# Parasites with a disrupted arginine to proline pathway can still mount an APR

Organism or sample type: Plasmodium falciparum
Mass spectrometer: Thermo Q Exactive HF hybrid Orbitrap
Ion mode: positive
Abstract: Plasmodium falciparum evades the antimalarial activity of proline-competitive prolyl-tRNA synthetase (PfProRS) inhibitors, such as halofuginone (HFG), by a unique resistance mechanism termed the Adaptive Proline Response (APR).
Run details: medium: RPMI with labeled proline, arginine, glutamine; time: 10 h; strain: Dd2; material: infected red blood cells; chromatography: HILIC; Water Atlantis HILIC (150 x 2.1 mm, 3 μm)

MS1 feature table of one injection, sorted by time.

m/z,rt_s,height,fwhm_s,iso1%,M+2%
657.202,205,5.2e5,16,-,-
74.463,205,4.9e5,4,-,-
653.141,205,1.0e6,20,-,-
163.133,206,5.1e5,5,-,-
118.065,207,4.6e5,2,-,-
666.132,207,6.9e5,25,-,-
74.352,208,1.0e6,2,-,-
74.463,208,3.9e5,3,-,-
118.066,209,4.6e5,1,-,-
158.027,209,1.5e6,2,-,-
216.085,209,7.5e5,12,-,-
163.133,210,5.0e5,2,-,-
102.128,210,4.7e5,3,-,-
114.091,210,4.5e5,2,-,-
74.352,210,1.1e6,2,-,-
158.027,211,1.1e6,5,-,-
74.463,211,4.2e5,2,-,-
195.088,211,8.1e5,6,-,-
102.128,212,5.1e5,2,-,-
685.173,212,3.4e5,28,-,-
100.075,212,3.1e6,4,-,-
74.352,213,9.6e5,2,-,-
74.352,213,8.7e5,7,-,-
74.352,213,5.6e5,1,-,-
74.463,214,3.4e5,6,-,-
187.225,215,6.3e5,2,-,-
102.128,216,5.7e5,3,-,-
125.090,216,5.5e5,2,-,-
158.027,217,1.1e6,2,-,-
250.987,218,5.3e5,6,-,-
674.133,218,6.2e5,16,-,-
125.091,218,5.4e5,2,-,-
118.065,219,5.5e5,12,-,-
100.075,220,3.1e6,14,6,-
115.095,220,3.0e6,1,3,-
141.000,220,5.2e5,11,-,-
158.027,221,1.3e6,4,-,-
195.088,221,8.9e5,4,-,-
196.169,221,3.1e6,12,-,-
163.133,222,5.7e5,12,-,-
74.096,222,4.0e5,12,-,-
125.090,222,9.2e5,2,-,-
118.065,223,5.7e5,5,-,-
196.169,223,3.0e6,3,-,-
125.090,223,1.2e6,2,-,-
195.088,223,9.0e5,5,-,-
187.225,224,8.4e5,1,-,-
650.136,225,3.6e5,14,-,-
158.027,225,1.2e6,2,-,-
250.987,225,1.1e6,8,-,-
187.225,225,1.0e6,3,-,-
141.000,225,4.4e5,2,-,-
153.077,225,3.5e5,10,-,-
141.000,226,4.9e5,6,-,-
194.154,228,3.9e5,87,-,-
158.027,228,1.2e6,6,-,-
102.128,228,4.9e5,2,-,-
195.088,229,9.0e5,4,-,-
647.193,229,3.4e5,25,-,-
100.075,229,3.0e6,1,-,-
115.095,229,1.1e6,3,-,-
673.694,229,7.5e5,22,52,-
158.027,229,1.1e6,1,-,-
100.075,230,3.1e6,2,-,-
102.128,231,4.8e5,11,-,-
187.225,231,1.1e6,5,-,-
674.196,231,6.1e5,23,-,-
153.077,231,3.7e5,31,-,-
123.055,231,1.5e6,2,-,-
74.096,232,3.3e5,8,-,-
141.000,233,4.3e5,4,-,-
250.987,234,1.4e6,8,-,-
118.065,234,5.7e5,2,-,-
195.088,234,9.7e5,6,10,-
721.150,235,3.9e5,5,-,-
197.173,235,3.9e5,7,-,-
100.075,235,3.0e6,2,-,-
668.147,235,7.7e5,7,38,30
211.189,235,3.5e5,12,-,-
250.987,236,1.4e6,3,-,-
195.088,236,8.9e5,24,-,-
100.075,237,3.1e6,3,-,-
118.065,237,5.3e5,6,-,-
141.000,237,4.3e5,2,-,-
114.091,237,2.5e6,1,-,-
158.027,238,1.4e6,7,-,-
114.091,238,2.5e6,6,-,-
685.173,238,8.7e5,7,41,28
163.133,239,6.2e5,31,-,-
100.075,239,2.9e6,3,6,-
250.987,239,1.6e6,3,-,-
632.170,239,1.2e6,7,40,-
151.096,239,1.2e6,3,-,-
197.173,239,3.6e5,4,-,-
745.231,240,6.4e5,5,-,-
118.065,240,5.1e5,3,-,-
692.227,241,9.1e5,6,47,10
666.131,241,5.3e5,9,-,-
187.225,242,1.4e6,2,-,-
100.076,242,2.6e6,2,-,-
125.090,242,1.2e6,1,-,-
118.065,243,4.9e5,1,-,-
194.067,243,7.5e5,4,-,-
197.173,243,3.6e5,6,-,-
250.987,244,1.4e6,2,-,-
102.128,244,3.7e5,4,-,-
118.065,244,5.4e5,1,-,-
158.027,245,1.4e6,4,-,-
151.096,246,1.5e6,8,-,-
141.000,247,4.8e5,7,-,-
187.225,247,1.5e6,1,-,-
151.096,248,1.4e6,3,-,-
100.075,248,2.7e6,2,-,-
194.067,249,8.3e5,8,-,-
279.093,249,1.1e6,21,20,-
187.225,251,2.1e6,1,-,-
151.096,252,6.5e5,3,-,-
118.065,252,5.5e5,3,-,-
250.987,253,1.3e6,2,-,-
121.040,253,5.3e5,9,-,-
139.050,254,8.3e5,4,-,-
664.197,254,6.5e5,4,39,9
685.173,254,4.1e5,5,40,27
717.199,254,3.9e5,4,42,25
130.159,254,4.7e5,12,-,-
118.065,255,5.7e5,2,-,-
141.000,255,5.0e5,2,-,-
139.050,255,8.4e5,5,7,-
187.225,256,2.5e6,2,-,-
672.161,256,3.9e5,6,-,-
654.132,256,1.7e6,6,34,30
125.090,256,1.1e6,1,-,-
100.075,256,2.7e6,4,-,-
618.154,256,2.3e6,6,39,8
671.158,257,1.0e6,6,-,-
130.159,257,6.4e5,4,-,-
144.081,257,5.2e5,7,-,-
187.225,257,2.6e6,1,-,-
118.065,257,6.0e5,2,-,-
141.000,257,5.9e5,3,-,-
717.163,258,1.1e6,6,41,31
664.160,258,2.0e6,6,40,7
700.136,258,7.0e5,5,38,37
250.987,258,1.2e6,3,-,-
187.225,259,3.2e6,1,-,-
141.000,260,5.7e5,2,-,-
179.040,260,6.0e5,22,-,-
130.159,261,8.2e5,3,-,-
118.065,261,5.7e5,2,-,-
250.987,261,1.2e6,3,-,-
163.133,262,5.2e5,13,-,-
100.075,262,2.6e6,3,-,-
118.065,262,7.0e5,3,-,-
195.123,263,2.9e6,5,-,-
705.179,263,5.5e5,4,-,-
703.184,263,1.7e6,4,-,-
141.000,264,6.4e5,3,-,-
686.157,264,3.8e5,4,38,33
158.027,264,1.9e6,7,-,-
216.085,264,1.0e6,29,-,-
704.187,264,6.5e5,4,-,-
130.159,265,1.3e6,5,-,-
250.987,265,1.1e6,3,3,-
648.165,265,4.6e5,6,47,-
684.141,265,3.3e5,6,51,29
195.123,265,3.1e6,2,9,1
100.075,265,2.7e6,5,-,-
118.065,266,7.6e5,3,-,-
250.987,266,1.1e6,1,-,-
217.104,266,4.0e5,10,-,-
114.091,266,3.4e5,7,-,-
288.289,266,1.8e6,7,-,-
136.062,266,5.5e5,7,-,-
158.027,266,2.2e6,2,-,-
195.123,267,3.0e6,2,-,-
314.091,267,2.9e6,8,12,-
158.027,268,2.4e6,2,-,-
141.000,268,8.5e5,3,-,-
118.065,269,8.9e5,2,-,-
216.085,269,1.2e6,7,-,-
141.000,270,7.5e5,2,-,-
100.075,271,2.6e6,2,-,-
125.090,271,1.1e6,3,5,-
118.065,271,1.0e6,1,-,-
141.000,271,8.2e5,1,-,-
250.987,272,1.1e6,4,-,-
196.169,272,2.6e6,3,14,-
158.027,272,2.4e6,2,-,-
141.000,272,9.1e5,2,-,-
125.090,273,9.8e5,2,-,-
158.027,273,2.6e6,2,-,-
100.075,274,2.7e6,3,-,-
196.169,274,2.6e6,5,-,-
163.133,274,5.8e5,7,-,-
186.225,274,5.5e5,2,-,-
186.217,275,3.9e5,7,-,-
100.075,275,2.6e6,2,-,-
202.216,275,7.3e5,13,-,-
130.159,275,2.3e6,2,-,-
118.065,275,1.0e6,3,-,-
250.987,275,9.9e5,9,-,-
141.000,276,1.0e6,2,-,-
158.027,276,2.7e6,4,-,-
100.075,276,2.7e6,2,-,-
118.065,276,9.9e5,1,-,-
125.090,277,8.3e5,2,-,-
163.133,277,5.0e5,5,-,-
102.128,278,3.3e5,6,-,-
130.159,278,2.9e6,5,-,-
202.216,278,8.9e5,2,-,-
265.003,278,6.0e5,57,-,-
186.216,280,4.4e5,6,-,-
550.628,280,1.0e6,2,41,9
141.000,280,9.6e5,4,-,-
100.075,281,2.6e6,6,-,-
158.027,281,2.5e6,1,-,-
118.065,281,1.1e6,5,-,-
125.090,281,6.7e5,2,-,-
522.596,281,6.3e5,2,33,8
216.085,281,1.4e6,3,-,-
202.216,281,1.1e6,2,-,-
625.517,282,3.7e5,4,52,-
139.050,282,1.1e6,2,9,2
599.502,283,1.4e6,4,41,-
130.050,283,3.3e5,14,-,-
601.518,283,3.0e6,4,42,-
118.065,283,1.1e6,2,-,-
141.000,283,8.8e5,1,-,-
163.133,283,5.5e5,19,-,-
158.027,284,2.8e6,2,-,-
216.085,284,1.5e6,10,-,-
202.216,284,1.1e6,3,-,-
139.050,284,7.9e5,3,-,-
141.000,285,9.5e5,2,-,-
250.987,285,8.5e5,3,-,-
575.502,285,1.7e6,4,41,-
573.487,285,5.8e5,4,31,-
196.169,285,2.4e6,2,-,-
202.216,285,1.4e6,2,-,-
131.162,286,3.6e5,12,-,-
141.000,287,8.7e5,1,-,-
186.217,287,7.1e5,7,-,-
150.055,287,3.6e5,5,-,-
577.518,287,3.0e6,3,40,9
313.273,287,1.4e6,8,23,-
326.377,287,9.3e5,2,24,-
225.098,287,5.3e5,9,-,-
605.551,287,5.3e5,3,41,-
244.263,287,1.6e6,9,-,-
242.284,287,1.4e6,2,16,-
360.361,288,1.4e6,2,28,3
141.000,288,1.0e6,1,8,-
158.027,288,3.0e6,4,-,-
298.346,288,1.2e6,3,22,-
256.299,289,3.9e5,3,24,-
158.027,289,3.1e6,2,-,-
196.169,289,2.4e6,1,-,-
202.216,290,1.8e6,4,-,-
118.065,290,1.1e6,5,-,-
186.217,290,9.8e5,5,-,-
270.315,290,5.6e5,3,19,-
358.331,290,8.0e5,9,21,-
100.075,291,2.7e6,5,-,-
244.263,291,2.0e6,2,-,-
286.273,291,5.4e5,13,25,-
316.284,291,4.5e5,13,-,-
118.065,292,1.1e6,2,-,-
141.000,292,1.0e6,4,-,-
202.216,292,2.5e6,2,16,-
196.169,292,2.4e6,2,-,-
300.289,292,1.7e6,1,-,-
330.299,292,2.3e6,10,21,-
244.263,293,2.0e6,2,-,-
300.289,293,3.1e6,2,18,2
239.148,293,1.9e6,8,12,-
368.424,293,1.8e6,2,23,-
272.294,293,8.7e5,6,18,-
187.219,293,7.6e5,5,18,-
346.309,293,6.6e5,3,26,-
228.268,293,5.7e5,4,17,-
164.056,293,4.3e5,2,-,-
158.027,293,2.8e6,1,-,-
141.000,293,1.0e6,3,-,-
118.065,293,9.8e5,2,-,-
256.175,293,3.9e5,8,-,-
196.169,294,2.5e6,15,-,-
258.278,294,6.4e5,3,-,-
118.065,295,9.1e5,1,-,-
242.284,295,1.5e6,2,16,-
304.284,295,1.1e6,7,17,-
359.370,295,9.3e5,2,9,-
131.162,295,7.1e5,6,-,-
187.144,295,5.7e5,12,-,-
261.130,295,4.6e5,5,-,-
332.315,295,4.2e5,14,19,-
200.237,295,3.9e5,5,14,-
80.948,295,3.4e5,12,-,-
158.027,296,2.5e6,6,-,-
312.362,296,8.6e5,3,25,-
141.000,296,8.3e5,6,-,-
318.278,296,4.5e5,2,22,-
330.336,296,6.0e5,3,32,-
302.305,296,8.5e5,3,19,-
187.144,296,5.7e5,5,-,-
168.065,296,5.5e5,6,-,-
150.055,296,4.3e5,7,-,-
245.185,296,3.8e5,2,13,-
202.216,296,3.5e5,3,-,-
164.056,297,8.8e5,6,-,-
137.046,297,6.5e5,1,-,-
146.980,297,5.2e5,9,-,-
72.071,297,4.5e5,7,-,-
72.072,297,3.4e5,9,-,-
108.081,297,3.4e5,15,-,-
144.982,297,1.1e6,1,-,-
100.075,298,2.4e6,7,-,-
182.190,298,3.5e5,3,12,-
165.113,298,3.4e5,3,-,-
118.065,298,8.7e5,5,-,-
144.982,299,1.6e6,2,-,-
146.980,299,6.4e5,1,-,-
231.170,299,4.2e5,3,13,-
168.065,299,3.7e5,2,-,-
158.096,299,4.4e5,2,15,-
217.154,300,1.2e6,3,12,-
158.027,300,2.1e6,5,-,-
499.056,301,7.5e5,34,-,-
285.046,301,6.3e5,32,-,-
497.059,301,6.3e5,33,-,-
283.049,301,4.4e5,33,-,-
446.053,301,1.2e6,32,-,-
715.062,301,8.7e5,32,-,-
165.113,301,7.6e5,4,-,-
501.053,301,5.8e5,39,-,-
717.059,301,4.8e5,33,-,-
138.043,301,4.4e5,6,5,-
287.043,301,4.2e5,28,-,-
450.047,301,3.3e5,32,-,-
118.065,302,8.0e5,5,-,-
141.000,302,7.1e5,1,-,-
100.076,303,2.3e6,2,-,-
143.118,303,6.3e5,4,-,-
713.065,304,1.1e6,32,-,-
444.056,304,1.0e6,32,-,-
711.068,304,9.3e5,32,-,-
177.043,304,6.9e5,4,-,-
179.040,304,6.8e5,18,-,-
122.097,304,6.3e5,4,-,-
709.071,304,4.9e5,32,-,-
102.128,304,4.8e5,11,-,-
393.049,304,4.8e5,28,-,-
141.000,304,6.3e5,3,-,-
143.118,305,7.0e5,1,-,-
179.040,305,6.2e5,1,-,-
187.225,305,6.2e5,5,-,-
102.128,305,5.3e5,4,8,-
141.000,306,6.1e5,4,-,-
288.289,306,1.9e6,4,-,-
143.118,306,8.6e5,2,-,-
122.097,306,7.0e5,3,9,-
177.043,307,6.6e5,1,-,-
118.065,307,7.0e5,2,-,-
158.027,308,1.6e6,2,-,-
165.113,308,9.6e5,9,9,-
122.097,308,7.2e5,2,-,-
108.081,308,3.7e5,14,-,-
186.221,308,2.8e6,5,-,-
177.043,308,6.9e5,2,-,-
130.159,308,9.6e5,3,-,-
143.118,308,9.1e5,6,-,-
100.075,309,2.1e6,2,-,-
198.185,309,3.0e6,8,-,-
158.027,309,1.6e6,2,-,-
216.085,309,8.2e5,4,-,-
196.169,310,2.1e6,6,-,-
125.090,310,4.1e5,2,-,-
122.097,311,7.4e5,6,-,-
130.159,311,6.1e5,3,-,-
177.043,311,6.8e5,3,-,-
338.049,311,2.0e6,27,-,-
340.046,311,1.5e6,27,-,-
336.052,311,1.0e6,23,-,-
448.050,311,7.6e5,33,-,-
391.052,311,4.8e5,31,-,-
342.043,312,6.7e5,26,-,-
442.059,312,4.2e5,29,-,-
177.043,313,6.9e5,3,-,-
718.537,313,5.9e5,3,46,-
101.071,313,4.2e5,8,5,-
268.103,314,4.0e5,5,-,-
720.553,314,5.0e5,3,-,-
692.521,314,1.4e6,3,41,9
626.521,314,9.0e5,4,-,-
623.502,314,8.3e5,3,44,-
690.505,314,6.4e5,3,36,-
651.533,314,6.0e5,4,52,-
80.948,314,3.6e5,3,-,-
790.557,315,2.4e6,3,48,-
625.518,315,2.0e6,4,-,-
775.546,315,2.0e6,3,47,-
